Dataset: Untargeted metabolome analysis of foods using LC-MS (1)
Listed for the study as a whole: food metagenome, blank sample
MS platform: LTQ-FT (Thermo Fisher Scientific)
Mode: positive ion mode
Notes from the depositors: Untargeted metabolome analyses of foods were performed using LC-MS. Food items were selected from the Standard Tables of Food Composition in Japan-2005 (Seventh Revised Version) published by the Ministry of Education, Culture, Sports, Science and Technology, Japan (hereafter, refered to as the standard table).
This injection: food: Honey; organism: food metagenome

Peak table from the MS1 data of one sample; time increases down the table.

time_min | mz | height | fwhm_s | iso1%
11.45 | 417.160 | 1.9e4 | 16 | -
11.45 | 990.325 | 1.6e4 | 12 | -
11.45 | 485.150 | 1.5e4 | 17 | -
11.48 | 341.108 | 5.0e4 | 10 | -
11.48 | 864.320 | 3.3e4 | 12 | 47
11.48 | 1432.993 | 2.3e4 | 22 | 65
11.48 | 786.288 | 2.1e4 | 12 | -
11.48 | 478.177 | 1.7e4 | 7 | -
11.48 | 585.143 | 1.7e4 | 19 | -
11.48 | 492.156 | 1.6e4 | 12 | -
11.48 | 980.332 | 1.6e4 | 9 | -
11.48 | 647.203 | 1.5e4 | 12 | -
11.48 | 558.581 | 1.4e4 | 17 | -
11.51 | 845.278 | 7.8e4 | 16 | 30
11.51 | 690.569 | 6.9e4 | 7 | -
11.51 | 613.839 | 6.9e4 | 9 | -
11.51 | 945.271 | 6.2e4 | 10 | 42
11.51 | 829.248 | 6.1e4 | 16 | 26
11.51 | 446.187 | 5.3e4 | 10 | -
11.51 | 789.219 | 4.6e4 | 12 | -
11.51 | 1351.463 | 4.5e4 | 22 | 46
11.51 | 552.456 | 4.4e4 | 9 | -
11.51 | 424.968 | 3.4e4 | 15 | -
11.51 | 394.614 | 3.4e4 | 10 | -
11.51 | 936.340 | 3.0e4 | 12 | -
11.51 | 282.118 | 2.7e4 | 13 | -
11.51 | 920.733 | 2.6e4 | 15 | -
11.51 | 502.233 | 2.5e4 | 9 | -
11.51 | 1104.869 | 2.5e4 | 10 | -
11.51 | 460.382 | 2.2e4 | 9 | -
11.51 | 247.057 | 1.4e4 | 12 | -
11.51 | 368.304 | 1.3e4 | 25 | -
11.54 | 723.196 | 7.3e4 | 12 | -
11.54 | 1189.410 | 5.9e4 | 15 | 43
11.54 | 652.230 | 5.0e4 | 12 | -
11.54 | 552.464 | 4.6e4 | 12 | -
11.54 | 378.176 | 4.5e4 | 27 | -
11.54 | 394.619 | 4.2e4 | 10 | -
11.54 | 783.206 | 3.5e4 | 12 | -
11.54 | 424.974 | 3.4e4 | 12 | -
11.54 | 1351.965 | 2.9e4 | 17 | -
11.54 | 1361.473 | 2.9e4 | 12 | -
11.54 | 774.289 | 2.0e4 | 9 | -
11.57 | 258.109 | 8.0e4 | 10 | -
11.57 | 1279.443 | 4.0e4 | 10 | 96
11.57 | 1441.998 | 4.0e4 | 12 | 97
11.57 | 282.118 | 3.6e4 | 10 | -
11.57 | 474.182 | 3.5e4 | 8 | -
11.57 | 296.098 | 3.3e4 | 13 | -
11.57 | 1381.062 | 3.2e4 | 28 | -
11.57 | 326.116 | 2.8e4 | 19 | -
11.57 | 423.090 | 2.4e4 | 7 | -
11.57 | 402.161 | 2.0e4 | 12 | -
11.57 | 479.848 | 1.8e4 | 49 | -
11.57 | 1262.435 | 1.8e4 | 30 | -
11.57 | 707.223 | 1.6e4 | 8 | -
11.57 | 1423.484 | 1.6e4 | 32 | 80
11.57 | 444.171 | 1.5e4 | 17 | -
11.57 | 482.854 | 1.4e4 | 27 | -
11.57 | 1189.911 | 1.4e4 | 19 | 188
11.59 | 690.554 | 7.2e4 | 28 | -
11.59 | 613.829 | 6.3e4 | 23 | -
11.59 | 702.267 | 5.9e4 | 12 | 31
11.59 | 789.202 | 5.3e4 | 19 | -
11.59 | 1441.497 | 4.6e4 | 12 | 84
11.59 | 1450.502 | 4.5e4 | 10 | 103
11.59 | 1270.436 | 4.3e4 | 17 | 97
11.59 | 1369.474 | 4.3e4 | 12 | 98
11.59 | 552.446 | 4.0e4 | 12 | -
11.59 | 278.123 | 3.9e4 | 8 | -
11.59 | 667.189 | 3.3e4 | 15 | 49
11.59 | 394.608 | 3.2e4 | 34 | -
11.59 | 494.154 | 2.9e4 | 5 | -
11.59 | 686.201 | 2.7e4 | 12 | 30
11.59 | 502.226 | 2.5e4 | 10 | -
11.59 | 460.375 | 2.3e4 | 31 | -
11.59 | 1361.976 | 2.1e4 | 10 | -
11.59 | 247.058 | 1.5e4 | 8 | -
11.62 | 613.848 | 6.7e4 | 10 | -
11.62 | 1027.358 | 5.5e4 | 15 | 37
11.62 | 1360.470 | 5.3e4 | 14 | 105
11.62 | 423.090 | 3.8e4 | 7 | -
11.62 | 365.105 | 2.6e4 | 10 | -
11.62 | 1198.416 | 1.9e4 | 14 | 99
11.62 | 451.144 | 1.4e4 | 8 | -
11.65 | 1432.491 | 2.2e4 | 24 | -
11.65 | 279.046 | 1.8e4 | 10 | -
11.68 | 279.048 | 5.0e4 | 12 | -
11.68 | 344.126 | 3.8e4 | 14 | 26
11.71 | 1180.906 | 1.5e4 | 22 | -
11.73 | 1342.961 | 2.1e4 | 39 | -
11.73 | 345.139 | 1.5e4 | 10 | -
11.73 | 307.102 | 1.4e4 | 10 | -
11.77 | 325.106 | 2.3e4 | 11 | -
11.77 | 366.139 | 1.9e4 | 9 | -
11.83 | 327.117 | 3.5e4 | 9 | -
11.83 | 345.139 | 1.3e4 | 13 | -
11.86 | 1180.404 | 1.3e4 | 28 | 59
11.89 | 789.192 | 2.9e4 | 16 | -
11.89 | 325.101 | 2.6e4 | 7 | -
